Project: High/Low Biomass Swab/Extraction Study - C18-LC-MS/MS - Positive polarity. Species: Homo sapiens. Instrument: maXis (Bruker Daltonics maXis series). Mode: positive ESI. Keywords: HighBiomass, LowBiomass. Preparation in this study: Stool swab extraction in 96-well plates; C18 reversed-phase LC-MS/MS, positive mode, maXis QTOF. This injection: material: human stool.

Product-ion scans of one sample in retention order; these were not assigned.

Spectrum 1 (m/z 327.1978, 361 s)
104.932:492 113.072:387 119.047:380 137.064:401 150.012:478 157.077:408 161.938:373 171.009:422 213.196:478 227.095:457 233.042:408 261.129:570 267.154:373 293.243:443 306.219:478 307.230:408 311.288:492 327.195:999

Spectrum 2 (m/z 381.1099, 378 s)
89.056:519 123.119:539 170.032:519 171.117:500 185.041:509 195.123:519 201.788:627 208.118:490 225.038:490 253.057:539 319.192:548 336.779:754 343.161:715 358.209:548 364.316:509 374.696:568 379.285:519 381.114:999

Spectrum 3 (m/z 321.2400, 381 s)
83.082:52 85.099:53 108.072:59 125.137:55 133.108:53 157.130:54 179.144:101 185.845:58 199.169:81 206.143:95 211.177:52 230.083:57 263.233:139 266.282:59 303.228:79 305.238:51 319.230:54 321.241:999

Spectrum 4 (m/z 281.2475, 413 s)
83.087:392 85.100:358 95.085:447 97.101:842 111.116:500 123.119:324 134.107:395 139.144:308 147.118:358 149.133:398 163.146:373 169.124:327 179.146:314 179.180:453 221.227:358 245.229:549 263.237:999 264.244:441

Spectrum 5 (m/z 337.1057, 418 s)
85.066:56 85.101:52 133.060:48 137.132:51 143.019:61 181.082:70 181.122:58 191.160:70 197.205:47 233.139:59 239.145:49 261.164:62 267.171:47 268.258:47 274.141:61 327.241:57 335.227:47 337.104:999

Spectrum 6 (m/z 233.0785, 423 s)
98.963:96 146.067:85 158.166:57 172.096:222 172.120:107 173.097:77 175.083:51 176.097:102 189.046:79 189.139:104 206.106:66 218.075:74 233.079:999

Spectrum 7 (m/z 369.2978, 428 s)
85.099:32 86.098:48 172.131:39 175.091:33 179.184:37 212.086:36 219.062:37 253.187:35 320.201:36 324.325:221 325.327:59 329.132:36 336.192:34 345.212:36 366.653:33 367.248:43 367.365:55 369.298:999

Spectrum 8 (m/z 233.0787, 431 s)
87.045:66 98.973:48 130.089:101 160.112:36 172.095:304 184.960:39 191.097:43 205.220:46 216.861:48 223.131:64 228.884:40 233.079:999

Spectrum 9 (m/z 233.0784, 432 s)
76.890:62 87.047:179 87.889:31 95.087:62 112.070:58 168.003:32 172.098:216 173.097:65 174.077:43 191.072:62 191.122:49 209.067:57 213.127:64 214.042:75 215.091:70 217.098:50 225.128:41 233.079:999

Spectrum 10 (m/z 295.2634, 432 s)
79.055:521 83.092:507 97.102:601 115.077:449 133.100:434 134.014:456 149.133:622 153.124:434 157.120:463 175.101:470 177.165:492 179.181:521 199.167:622 245.227:572 246.238:695 256.263:999 263.237:948 264.246:775

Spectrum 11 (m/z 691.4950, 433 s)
154.089:111 166.081:118 195.061:120 216.022:122 237.080:120 269.118:139 327.132:107 337.105:147 339.107:117 365.138:143 378.335:174 400.316:109 466.363:141 493.549:105 510.406:109 571.413:189 689.451:128 691.496:999

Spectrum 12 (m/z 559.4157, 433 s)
156.072:68 177.130:68 223.101:74 247.046:68 247.106:79 277.132:62 295.190:66 302.186:67 337.100:70 370.249:80 371.217:60 406.156:73 479.389:87 516.282:71 517.325:61 519.298:94 557.862:100 559.418:999

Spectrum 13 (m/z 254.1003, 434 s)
85.064:145 95.086:129 97.063:114 109.109:120 133.085:114 137.131:134 153.162:153 163.150:131 165.167:145 172.096:951 194.072:123 209.195:120 219.213:147 235.256:138 237.222:421 238.223:116 240.056:145 254.100:999

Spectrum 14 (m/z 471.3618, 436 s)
95.091:73 123.114:82 125.057:68 189.113:115 191.143:67 209.191:114 239.139:70 295.176:68 308.184:71 309.138:79 329.214:73 338.397:70 437.337:90 453.334:265 454.339:68 455.317:80 469.332:83 471.364:999

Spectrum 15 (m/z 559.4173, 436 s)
89.060:53 108.082:50 125.137:50 137.106:48 177.121:48 208.175:44 253.162:50 254.102:56 281.061:45 352.311:54 423.224:53 439.260:50 439.689:57 479.391:97 541.431:50 556.475:47 557.377:73 559.418:999

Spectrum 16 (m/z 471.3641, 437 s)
95.087:60 135.113:48 171.138:45 177.160:53 189.111:88 203.177:45 205.197:46 209.193:45 217.084:58 233.083:45 251.047:49 338.236:45 363.171:62 428.328:52 452.323:51 453.343:76 469.334:74 471.365:999

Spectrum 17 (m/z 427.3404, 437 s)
97.103:66 114.089:104 127.148:85 133.086:69 137.046:91 159.115:71 200.111:80 235.171:74 236.906:67 261.116:68 288.131:66 329.143:66 383.328:75 405.796:90 410.387:67 411.362:131 425.359:77 427.339:999

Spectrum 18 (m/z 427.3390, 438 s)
77.052:65 99.080:61 107.086:59 177.112:64 177.170:66 189.161:58 190.106:64 217.154:105 222.134:64 253.200:75 324.330:60 339.257:60 375.289:65 393.350:67 411.364:168 412.353:61 416.255:63 427.343:999

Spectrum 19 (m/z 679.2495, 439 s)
221.139:217 320.258:339 337.106:531 338.109:426 349.269:220 351.246:384 353.261:332 354.127:206 365.134:999 366.139:891 405.235:224 451.267:286 461.345:220 497.394:245 660.463:398 676.507:402 677.340:300 677.480:398

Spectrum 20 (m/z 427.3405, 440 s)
107.090:77 149.137:77 157.110:71 172.157:84 182.992:64 203.146:63 217.119:66 225.080:97 231.164:64 243.907:75 323.290:70 381.302:91 382.347:63 391.246:64 397.350:63 411.369:105 425.347:94 427.340:999

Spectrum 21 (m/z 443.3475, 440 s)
109.102:203 123.130:206 125.128:197 149.136:252 159.122:258 161.130:292 241.117:194 252.274:240 283.219:194 321.252:197 389.220:218 407.333:218 423.356:277 425.343:338 426.345:261 427.348:230 441.368:255 443.344:999

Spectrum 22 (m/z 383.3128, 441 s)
93.072:218 101.098:175 110.844:155 129.061:192 171.071:195 177.125:163 187.976:172 259.090:155 314.672:209 322.318:183 323.264:149 332.270:152 338.347:149 345.286:183 363.285:166 381.124:149 381.375:169 383.316:999

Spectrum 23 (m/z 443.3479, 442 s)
125.139:145 147.119:119 148.066:115 155.100:110 163.153:117 204.145:145 261.071:136 311.298:162 315.096:137 333.237:119 351.345:110 379.328:154 405.468:124 425.347:163 427.355:128 428.328:124 441.331:223 443.350:999

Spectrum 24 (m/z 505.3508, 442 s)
101.062:138 186.117:105 223.116:105 225.110:109 241.166:109 291.129:109 309.166:113 349.748:117 371.164:113 392.222:111 405.359:130 423.384:127 427.339:115 459.338:128 465.335:125 466.346:151 500.347:127 505.351:999

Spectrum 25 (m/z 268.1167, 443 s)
101.063:464 136.065:446 137.127:446 155.142:490 172.099:820 185.128:490 186.114:999 187.116:562 203.136:473 213.168:410 215.155:437 221.160:446 233.224:464 244.130:508 249.148:500 251.240:624 252.116:419 268.115:428

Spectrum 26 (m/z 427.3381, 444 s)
107.069:149 109.110:146 111.115:149 120.087:179 153.005:116 155.107:137 177.161:139 186.108:116 187.029:144 242.168:139 265.251:149 283.249:188 297.230:118 301.298:118 353.222:137 355.202:158 406.806:139 427.339:999

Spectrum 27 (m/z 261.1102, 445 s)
141.088:543 151.149:395 153.093:826 176.116:654 201.037:407 202.096:543 205.080:505 227.175:543 230.958:666 232.865:949 243.031:456 243.069:259 243.135:666 243.159:308 243.226:999 243.307:345 244.236:493 244.979:247

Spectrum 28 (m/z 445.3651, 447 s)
106.068:259 184.142:283 201.129:288 210.156:278 212.147:250 243.191:306 260.216:278 275.189:429 279.247:264 382.306:424 426.308:306 427.318:872 427.359:391 428.322:533 429.086:283 443.219:264 443.335:928 445.365:999

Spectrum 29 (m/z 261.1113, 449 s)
93.070:118 124.138:138 130.997:172 144.105:236 148.082:175 153.128:162 184.104:172 187.124:71 188.039:51 198.125:233 201.159:132 203.024:101 207.141:98 227.134:111 238.141:132 243.239:175 246.104:118 261.114:999

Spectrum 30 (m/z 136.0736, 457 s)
89.060:348 94.063:284 127.959:342 136.072:999

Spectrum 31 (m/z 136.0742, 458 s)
80.050:356 93.068:325 107.086:250 136.078:999

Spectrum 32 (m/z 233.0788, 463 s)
87.042:108 105.032:72 147.087:90 151.095:174 165.096:70 172.096:260 172.113:131 173.104:82 175.086:96 184.239:45 190.070:92 190.111:86 191.097:61 191.121:106 193.783:45 208.198:96 215.088:102 233.079:999

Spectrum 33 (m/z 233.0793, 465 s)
86.059:80 87.042:97 88.044:26 109.078:63 130.087:47 148.087:16 162.055:114 172.096:470 172.123:80 173.094:66 174.101:64 174.119:26 188.118:109 193.144:51 194.043:66 231.215:79 233.078:999

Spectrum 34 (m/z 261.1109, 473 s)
117.094:559 123.042:711 134.048:440 149.112:863 163.048:897 201.116:626 202.132:575 202.987:762 216.171:778 218.137:660 225.145:626 238.988:999 239.286:440 240.158:305 242.004:355

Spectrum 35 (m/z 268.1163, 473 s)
87.043:205 98.071:201 101.059:328 111.114:179 124.049:246 126.066:164 160.109:160 172.099:343 186.113:597 186.198:186 204.082:160 221.080:212 229.215:171 238.159:164 249.251:153 251.192:198 265.909:190 268.117:999

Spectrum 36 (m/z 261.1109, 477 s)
99.080:96 100.085:85 123.112:62 136.070:86 149.095:91 167.048:83 169.082:69 174.098:78 177.165:78 179.182:80 188.175:77 202.113:90 203.137:59 205.140:109 219.127:80 225.119:126 259.118:70 261.112:999

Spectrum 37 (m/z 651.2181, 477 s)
155.098:75 207.109:76 273.171:96 273.224:68 303.085:70 304.378:81 309.281:74 337.106:999 338.105:547 339.110:94 365.136:114 367.190:69 393.317:67 418.323:80 648.479:93 649.096:83 649.458:67 649.498:106

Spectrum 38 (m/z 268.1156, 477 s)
87.051:347 90.974:224 95.085:224 99.066:255 101.063:292 153.995:201 172.096:698 173.099:196 186.111:967 209.117:283 227.242:233 228.112:205 229.230:251 249.151:265 250.150:210 260.987:292 261.032:210 268.117:999

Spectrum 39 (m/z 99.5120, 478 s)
88.001:707 91.502:999 97.998:541 99.509:561

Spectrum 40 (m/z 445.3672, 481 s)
83.003:709 123.121:549 133.086:819 147.126:619 175.144:549 185.122:649 188.151:569 221.225:999 233.084:589 238.119:629 301.071:559 301.129:569 303.224:639 333.103:619 401.378:559 426.392:839 427.352:889 435.302:659

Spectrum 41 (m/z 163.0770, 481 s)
105.036:999 107.059:434 117.957:164 117.978:385 119.954:303 123.083:524

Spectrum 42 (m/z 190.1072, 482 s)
87.046:828 116.910:197 130.085:763 130.100:854 131.089:999 175.860:815 177.072:66

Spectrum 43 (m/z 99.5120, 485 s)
76.142:68 90.523:698 99.512:999

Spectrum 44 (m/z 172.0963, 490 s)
87.043:614 111.058:421 113.095:999 131.084:859 153.087:894

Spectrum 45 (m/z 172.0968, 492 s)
87.045:584 112.076:623 114.091:467 131.079:688 172.101:999

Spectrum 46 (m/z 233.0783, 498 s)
87.044:108 96.918:67 107.970:80 112.907:80 136.084:48 152.086:80 158.085:92 161.127:87 172.096:388 173.102:270 174.113:111 188.123:46 190.106:44 191.088:68 191.116:86 204.116:86 214.042:62 233.079:999

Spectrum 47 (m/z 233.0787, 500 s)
87.041:77 127.135:122 130.087:131 148.126:75 156.992:106 161.084:113 161.109:104 162.088:147 170.094:95 172.097:523 173.100:106 174.069:109 189.024:127 189.104:95 191.129:88 193.141:75 206.092:93 233.078:999

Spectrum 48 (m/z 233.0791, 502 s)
87.043:200 151.076:106 171.196:52 171.854:97 172.099:575 175.062:130 179.816:111 191.094:66 192.079:118 192.115:120 192.145:108 207.184:85 214.936:49 217.075:104 231.127:115 233.080:999

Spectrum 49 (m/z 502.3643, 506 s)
89.062:549 139.109:435 173.107:488 210.176:480 217.084:412 229.152:412 239.096:557 254.140:458 279.699:412 405.351:412 461.333:999 462.353:595 463.378:420 479.349:907 480.357:541 496.862:450 499.400:633 500.415:991

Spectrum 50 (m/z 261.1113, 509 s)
101.057:50 126.097:73 138.853:20 139.038:35 184.095:146 186.116:90 190.166:74 202.144:73 209.776:15 221.148:77 227.086:73 233.081:33 246.131:72 259.185:47 261.112:999

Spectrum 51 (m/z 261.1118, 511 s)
117.972:88 128.110:141 136.084:86 137.067:52 137.139:105 171.073:109 175.117:107 176.118:109 180.162:50 184.890:117 194.118:123 206.169:74 209.109:92 218.140:76 227.167:117 243.050:74 258.760:60 261.113:999

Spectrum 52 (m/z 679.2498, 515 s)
163.074:128 215.149:129 247.181:118 267.084:120 281.882:135 287.113:118 337.105:906 337.206:126 338.112:392 338.341:166 339.346:279 340.347:177 365.136:999 366.142:261 526.346:129 554.327:146 607.386:142 676.502:129

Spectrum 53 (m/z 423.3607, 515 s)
95.086:467 119.084:545 121.100:394 149.042:335 149.137:307 161.134:412 177.165:261 189.006:275 193.163:280 243.841:275 253.197:289 257.221:481 272.252:280 313.125:280 325.302:302 327.274:380 368.163:280 423.357:999

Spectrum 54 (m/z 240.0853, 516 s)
89.061:287 99.042:324 100.048:254 110.111:245 143.114:217 156.988:213 158.079:462 163.075:227 172.098:828 173.103:476 174.011:222 180.061:199 182.164:162 214.109:139 219.098:338 221.133:157 223.169:139 240.085:999

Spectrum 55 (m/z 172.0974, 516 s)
87.047:427 112.074:703 172.099:999

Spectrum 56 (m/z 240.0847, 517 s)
84.056:330 85.099:252 87.043:304 105.038:381 133.083:242 151.088:319 158.093:417 163.071:211 164.078:252 172.097:999 180.098:190 196.123:134 201.085:196 205.114:252 225.148:201 227.089:242 238.119:304 240.085:525

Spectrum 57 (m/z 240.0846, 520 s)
83.088:663 89.061:260 95.087:185 105.036:265 158.075:208 163.076:312 172.096:999 173.094:175 174.100:118 181.076:170 182.073:180 183.083:170 195.086:161 198.220:194 205.120:114 221.136:227 224.106:208 240.084:502

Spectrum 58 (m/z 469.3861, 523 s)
172.096:33 177.120:29 238.125:35 254.102:38 255.101:51 267.181:31 306.184:31 342.981:31 358.059:34 378.333:33 408.238:34 423.265:40 424.190:29 427.296:30 450.426:39 452.759:39 467.306:29 469.387:999

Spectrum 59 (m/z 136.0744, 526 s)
77.935:292 136.075:999

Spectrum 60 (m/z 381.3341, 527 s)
80.949:199 98.098:181 99.099:199 101.068:225 137.134:173 205.194:184 213.098:206 298.187:262 315.070:188 320.286:177 338.341:181 341.146:221 357.081:214 363.304:199 366.825:277 379.165:177 379.220:181 381.334:999

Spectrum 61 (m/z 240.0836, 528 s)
85.104:427 146.093:302 158.076:286 171.105:234 172.096:999 173.071:260 180.056:120 181.119:265 195.083:213 210.116:224

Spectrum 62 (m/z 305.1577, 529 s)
167.040:138 169.043:130 176.081:164 188.123:133 191.099:221 193.111:97 193.199:133 209.900:100 213.095:119 217.133:135 227.121:114 235.128:112 250.137:133 259.201:123 260.154:135 272.117:95 303.187:100 305.157:999

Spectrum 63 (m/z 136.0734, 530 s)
96.057:248 118.082:158 119.060:189 136.074:999

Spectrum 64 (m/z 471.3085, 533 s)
80.949:160 149.137:163 158.972:174 172.092:171 195.208:146 205.146:200 254.101:277 287.177:148 288.955:146 310.191:143 311.162:160 316.102:160 336.943:154 413.376:168 444.435:154 469.373:457 469.438:154 471.306:999

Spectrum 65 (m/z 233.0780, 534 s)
87.042:93 96.924:120 127.860:120 133.053:66 148.111:87 153.812:104 163.127:66 171.833:77 172.098:189 173.103:117 174.100:66 186.105:85 187.056:101 188.121:77 190.095:69 191.127:69 219.224:67 233.079:999

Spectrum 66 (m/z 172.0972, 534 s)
87.045:191 92.859:203 113.057:114 114.068:223 132.005:183 160.086:65 172.095:999

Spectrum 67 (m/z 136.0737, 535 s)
87.919:559 93.043:133 94.064:786 107.892:906 117.058:999 118.915:133

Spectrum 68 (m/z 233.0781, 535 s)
101.074:49 107.966:63 130.089:46 158.075:51 161.069:57 171.828:64 172.099:181 173.100:175 174.105:60 183.834:54 188.093:49 190.106:76 190.857:57 192.123:52 206.129:49 209.920:57 216.097:85 233.077:999

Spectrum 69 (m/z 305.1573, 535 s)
139.019:121 172.091:92 175.151:64 207.123:62 212.242:26 213.100:28 220.067:73 234.893:81 235.140:112 249.141:88 251.094:84 279.025:64 281.905:66 288.891:95 289.104:57 303.144:68 303.180:66 305.154:999

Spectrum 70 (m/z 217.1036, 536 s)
80.945:153 93.043:125 108.076:99 114.093:115 136.093:112 144.103:125 147.131:161 150.882:97 158.084:268 161.094:133 163.152:115 172.097:158 175.092:158 175.957:133 186.103:105 189.139:138 199.099:133 217.104:999

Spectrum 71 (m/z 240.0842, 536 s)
80.947:78 105.032:226 106.037:106 112.072:198 127.095:219 136.077:236 138.905:233 143.124:159 158.083:247 163.075:311 172.096:999 173.094:205 193.039:169 220.873:194 221.106:85 227.091:124 238.150:155 240.082:706

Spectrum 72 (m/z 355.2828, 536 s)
124.087:128 125.034:133 143.118:174 191.022:169 196.215:177 221.151:147 262.158:120 265.986:113 284.303:133 295.296:152 310.320:142 312.351:115 313.304:123 338.379:209 339.184:128 353.218:165 353.349:380 355.284:999

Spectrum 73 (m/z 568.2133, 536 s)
172.095:146 186.890:80 194.079:93 195.066:75 250.200:126 252.138:80 254.094:106 254.127:110 262.277:74 294.214:86 327.244:80 330.138:75 337.105:999 338.107:157 397.147:74 417.245:94 449.123:80 565.374:104

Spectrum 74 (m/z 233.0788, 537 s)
87.047:40 106.064:49 107.075:85 107.966:46 148.123:57 160.082:39 167.035:46 172.045:51 172.096:508 174.103:94 175.096:52 175.122:38 190.103:40 190.901:54 191.190:68 192.123:48 216.115:38 233.079:999
